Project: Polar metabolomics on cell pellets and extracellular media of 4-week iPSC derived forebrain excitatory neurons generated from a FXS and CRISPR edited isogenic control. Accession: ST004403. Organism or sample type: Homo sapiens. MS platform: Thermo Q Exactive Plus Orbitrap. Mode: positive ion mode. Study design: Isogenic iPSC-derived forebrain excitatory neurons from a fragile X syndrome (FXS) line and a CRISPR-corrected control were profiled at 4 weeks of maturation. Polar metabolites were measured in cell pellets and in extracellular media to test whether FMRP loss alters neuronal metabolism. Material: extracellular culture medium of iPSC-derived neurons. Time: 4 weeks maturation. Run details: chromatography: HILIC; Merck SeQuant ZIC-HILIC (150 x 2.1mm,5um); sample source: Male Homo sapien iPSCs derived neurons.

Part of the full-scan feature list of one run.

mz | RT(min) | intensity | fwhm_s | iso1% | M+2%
283.122 | 5.00 | 1.6e5 | 24 | - | -
175.098 | 5.00 | 1.6e5 | 26 | - | -
162.092 | 5.00 | 1.5e5 | 4 | - | -
136.994 | 5.00 | 1.1e5 | 10 | - | -
74.098 | 5.00 | 1.1e5 | 7 | - | -
250.128 | 5.03 | 1.0e5 | 10 | - | -
124.059 | 5.03 | 1.0e5 | 21 | - | -
119.035 | 5.03 | 9.8e4 | 10 | - | -
118.123 | 5.03 | 9.6e4 | 23 | - | -
176.092 | 5.03 | 7.7e4 | 17 | - | -
119.090 | 5.03 | 7.6e4 | 20 | - | -
178.072 | 5.05 | 5.8e5 | 19 | - | -
160.025 | 5.05 | 3.1e5 | 14 | - | -
88.113 | 5.05 | 2.5e5 | 30 | - | -
213.123 | 5.05 | 1.3e5 | 23 | - | -
199.108 | 5.05 | 1.3e5 | 19 | - | -
155.154 | 5.05 | 1.2e5 | 23 | - | -
758.221 | 5.05 | 1.2e5 | 20 | - | -
113.048 | 5.05 | 1.1e5 | 11 | - | -
97.040 | 5.05 | 1.0e5 | 24 | - | -
115.095 | 5.05 | 1.0e5 | 19 | - | -
153.077 | 5.05 | 9.2e4 | 17 | - | -
123.092 | 5.05 | 7.3e4 | 20 | - | -
140.082 | 5.07 | 4.5e5 | 27 | - | -
267.173 | 5.07 | 4.2e5 | 27 | - | -
181.010 | 5.07 | 3.9e5 | 11 | - | -
123.041 | 5.07 | 3.7e5 | 33 | - | -
253.085 | 5.07 | 3.0e5 | 19 | - | -
136.087 | 5.07 | 3.0e5 | 30 | - | -
89.108 | 5.07 | 3.0e5 | 23 | - | -
163.098 | 5.07 | 2.1e5 | 23 | - | -
364.136 | 5.07 | 1.9e5 | 10 | - | -
428.275 | 5.07 | 1.8e5 | 23 | - | -
386.118 | 5.07 | 1.5e5 | 10 | - | -
157.097 | 5.07 | 1.5e5 | 27 | - | -
141.066 | 5.07 | 1.5e5 | 10 | - | -
232.118 | 5.07 | 1.4e5 | 24 | - | -
145.134 | 5.07 | 1.3e5 | 20 | - | -
179.093 | 5.07 | 1.3e5 | 23 | - | -
685.203 | 5.07 | 1.2e5 | 23 | 62 | -
168.113 | 5.07 | 1.2e5 | 20 | - | -
180.102 | 5.07 | 8.2e4 | 21 | - | -
94.040 | 5.07 | 7.2e4 | 7 | - | -
154.990 | 5.07 | 7.2e4 | 16 | - | -
117.066 | 5.07 | 6.6e4 | 16 | - | -
133.076 | 5.07 | 6.1e4 | 10 | - | -
455.188 | 5.10 | 3.9e5 | 11 | 26 | -
101.071 | 5.10 | 3.0e5 | 27 | - | -
159.113 | 5.10 | 2.8e5 | 36 | - | -
85.077 | 5.10 | 2.4e5 | 29 | - | -
138.066 | 5.10 | 2.0e5 | 26 | - | -
149.082 | 5.10 | 1.8e5 | 27 | - | -
137.035 | 5.10 | 1.8e5 | 14 | - | -
266.054 | 5.10 | 1.7e5 | 10 | - | -
132.066 | 5.10 | 7.5e4 | 11 | - | -
197.129 | 5.10 | 7.0e4 | 10 | - | -
85.040 | 5.10 | 5.9e4 | 11 | - | -
206.067 | 5.10 | 4.9e4 | 19 | - | -
99.056 | 5.12 | 3.6e5 | 31 | - | -
152.071 | 5.12 | 1.9e5 | 20 | - | -
128.954 | 5.12 | 1.8e5 | 10 | - | -
84.045 | 5.12 | 1.5e5 | 26 | - | -
193.144 | 5.12 | 1.1e5 | 16 | - | -
250.043 | 5.12 | 1.0e5 | 11 | - | -
537.165 | 5.12 | 7.8e4 | 13 | - | -
144.927 | 5.12 | 7.5e4 | 7 | - | -
163.133 | 5.12 | 7.4e4 | 16 | - | -
236.150 | 5.12 | 6.7e4 | 7 | - | -
165.114 | 5.12 | 6.1e4 | 13 | - | -
127.062 | 5.12 | 5.6e4 | 14 | - | -
187.116 | 5.15 | 2.9e5 | 29 | - | -
169.097 | 5.15 | 2.1e5 | 24 | - | -
138.103 | 5.15 | 1.3e5 | 17 | - | -
759.223 | 5.15 | 1.1e5 | 10 | - | -
297.153 | 5.15 | 8.6e4 | 10 | - | -
72.045 | 5.15 | 7.4e4 | 14 | - | -
115.059 | 5.15 | 7.0e4 | 10 | - | -
286.958 | 5.15 | 6.9e4 | 10 | - | -
612.183 | 5.15 | 6.2e4 | 13 | - | -
170.096 | 5.15 | 6.1e4 | 9 | - | -
158.154 | 5.17 | 2.9e5 | 31 | - | -
148.097 | 5.17 | 2.1e5 | 30 | - | -
320.096 | 5.17 | 1.7e5 | 20 | - | -
117.139 | 5.17 | 1.2e5 | 13 | - | -
391.284 | 5.17 | 9.9e4 | 11 | - | -
154.086 | 5.17 | 6.7e4 | 9 | - | -
112.087 | 5.19 | 7.4e5 | 65 | - | -
87.092 | 5.19 | 2.8e5 | 36 | - | -
114.111 | 5.19 | 2.5e5 | 24 | - | -
173.100 | 5.19 | 2.1e5 | 21 | - | -
154.098 | 5.19 | 1.9e5 | 24 | - | -
106.087 | 5.19 | 1.8e5 | 27 | - | -
128.082 | 5.19 | 1.7e5 | 23 | - | -
130.123 | 5.19 | 1.6e5 | 20 | - | -
164.093 | 5.19 | 1.1e5 | 19 | - | -
193.109 | 5.19 | 8.6e4 | 19 | - | -
302.196 | 5.19 | 7.8e4 | 13 | - | -
156.150 | 5.19 | 7.4e4 | 14 | - | -
150.066 | 5.19 | 6.7e4 | 9 | - | -
170.092 | 5.19 | 6.5e4 | 17 | - | -
178.098 | 5.19 | 6.1e4 | 13 | - | -
213.160 | 5.19 | 5.6e4 | 17 | - | -
326.280 | 5.19 | 4.8e4 | 11 | - | -
268.140 | 5.22 | 6.2e5 | 10 | 13 | -
258.108 | 5.22 | 5.1e5 | 13 | - | -
144.102 | 5.22 | 4.0e5 | 17 | - | -
253.056 | 5.22 | 1.7e5 | 10 | - | -
155.093 | 5.22 | 9.7e4 | 13 | - | -
132.088 | 5.22 | 9.0e4 | 7 | - | -
268.177 | 5.22 | 8.2e4 | 14 | - | -
134.060 | 5.22 | 6.8e4 | 11 | - | -
96.081 | 5.24 | 5.6e5 | 36 | - | -
217.155 | 5.24 | 4.7e5 | 14 | - | -
146.165 | 5.24 | 4.7e5 | 30 | - | -
176.066 | 5.24 | 4.4e5 | 10 | - | -
195.123 | 5.24 | 2.3e5 | 29 | - | -
200.176 | 5.24 | 1.9e5 | 13 | - | -
120.045 | 5.24 | 1.8e5 | 10 | - | -
210.079 | 5.24 | 1.5e5 | 10 | - | -
174.055 | 5.24 | 1.4e5 | 10 | - | -
132.086 | 5.24 | 1.3e5 | 11 | - | -
132.151 | 5.24 | 1.2e5 | 10 | - | -
168.138 | 5.24 | 1.2e5 | 23 | - | -
120.102 | 5.24 | 1.2e5 | 16 | - | -
335.181 | 5.24 | 9.7e4 | 10 | - | -
102.067 | 5.24 | 9.6e4 | 21 | - | -
156.138 | 5.24 | 9.1e4 | 20 | - | -
155.118 | 5.24 | 9.0e4 | 19 | - | -
189.114 | 5.24 | 7.5e4 | 16 | - | -
319.054 | 5.24 | 6.6e4 | 7 | - | -
94.066 | 5.27 | 7.2e5 | 13 | - | -
95.061 | 5.27 | 6.9e5 | 36 | - | -
470.144 | 5.27 | 2.3e5 | 17 | - | -
231.074 | 5.27 | 1.9e5 | 9 | - | -
107.967 | 5.27 | 1.9e5 | 9 | - | -
132.091 | 5.27 | 1.8e5 | 10 | - | -
150.055 | 5.27 | 1.7e5 | 23 | - | -
127.123 | 5.27 | 1.6e5 | 14 | - | -
280.090 | 5.27 | 1.3e5 | 11 | - | -
236.124 | 5.27 | 1.3e5 | 9 | - | -
112.076 | 5.27 | 1.0e5 | 23 | - | -
142.123 | 5.27 | 1.0e5 | 19 | - | -
132.056 | 5.27 | 9.1e4 | 21 | - | -
400.244 | 5.27 | 9.1e4 | 9 | - | -
146.154 | 5.27 | 9.1e4 | 21 | - | -
193.095 | 5.27 | 8.2e4 | 10 | - | -
253.129 | 5.27 | 7.3e4 | 11 | - | -
328.296 | 5.27 | 7.1e4 | 17 | - | -
83.086 | 5.27 | 7.0e4 | 17 | - | -
188.092 | 5.27 | 6.7e4 | 14 | - | -
99.067 | 5.27 | 6.7e4 | 10 | - | -
519.148 | 5.27 | 6.5e4 | 13 | - | -
240.180 | 5.27 | 5.5e4 | 11 | - | -
221.092 | 5.29 | 7.7e5 | 11 | 13 | -
92.111 | 5.29 | 6.6e5 | 13 | - | -
146.060 | 5.29 | 6.5e5 | 13 | - | -
74.061 | 5.29 | 6.4e5 | 33 | - | -
353.210 | 5.29 | 6.3e5 | 11 | 15 | -
132.094 | 5.29 | 3.2e5 | 6 | - | -
203.082 | 5.29 | 2.8e5 | 11 | - | -
86.094 | 5.29 | 2.7e5 | 7 | - | -
174.132 | 5.29 | 1.7e5 | 10 | - | -
132.053 | 5.29 | 1.7e5 | 10 | - | -
228.232 | 5.29 | 1.6e5 | 26 | - | -
142.086 | 5.29 | 1.5e5 | 23 | - | -
370.233 | 5.29 | 1.5e5 | 11 | - | -
175.087 | 5.29 | 1.4e5 | 10 | - | -
87.103 | 5.29 | 1.2e5 | 6 | - | -
158.081 | 5.29 | 1.1e5 | 20 | - | -
326.192 | 5.29 | 1.1e5 | 6 | - | -
86.092 | 5.29 | 1.1e5 | 11 | - | -
170.118 | 5.29 | 9.8e4 | 21 | - | -
98.080 | 5.29 | 8.3e4 | 17 | - | -
132.081 | 5.29 | 7.7e4 | 9 | - | -
283.070 | 5.31 | 7.8e5 | 7 | - | -
235.075 | 5.31 | 5.0e5 | 18 | - | -
263.084 | 5.31 | 4.8e5 | 13 | - | -
472.176 | 5.31 | 3.5e5 | 4 | - | -
163.075 | 5.31 | 1.6e5 | 21 | - | -
482.197 | 5.31 | 1.5e5 | 6 | - | -
299.044 | 5.31 | 1.4e5 | 7 | - | -
298.154 | 5.31 | 1.2e5 | 6 | - | -
198.124 | 5.31 | 1.2e5 | 21 | - | -
132.114 | 5.31 | 8.8e4 | 7 | - | -
116.127 | 5.31 | 7.7e4 | 19 | - | -
86.071 | 5.31 | 6.7e4 | 7 | - | -
302.114 | 5.34 | 7.3e5 | 9 | - | -
447.191 | 5.34 | 4.5e5 | 9 | - | -
75.100 | 5.34 | 3.6e5 | 137 | - | -
521.170 | 5.34 | 2.8e5 | 6 | - | -
139.018 | 5.34 | 2.2e5 | 31 | - | -
130.086 | 5.34 | 1.9e5 | 27 | - | -
416.373 | 5.34 | 1.6e5 | 23 | - | -
112.112 | 5.34 | 1.4e5 | 23 | - | -
327.206 | 5.36 | 7.2e5 | 9 | - | -
501.182 | 5.36 | 4.1e5 | 9 | - | -
141.139 | 5.36 | 3.8e5 | 55 | - | -
533.124 | 5.36 | 3.1e5 | 7 | - | -
202.180 | 5.36 | 3.1e5 | 33 | - | -
210.196 | 5.36 | 2.9e5 | 29 | - | -
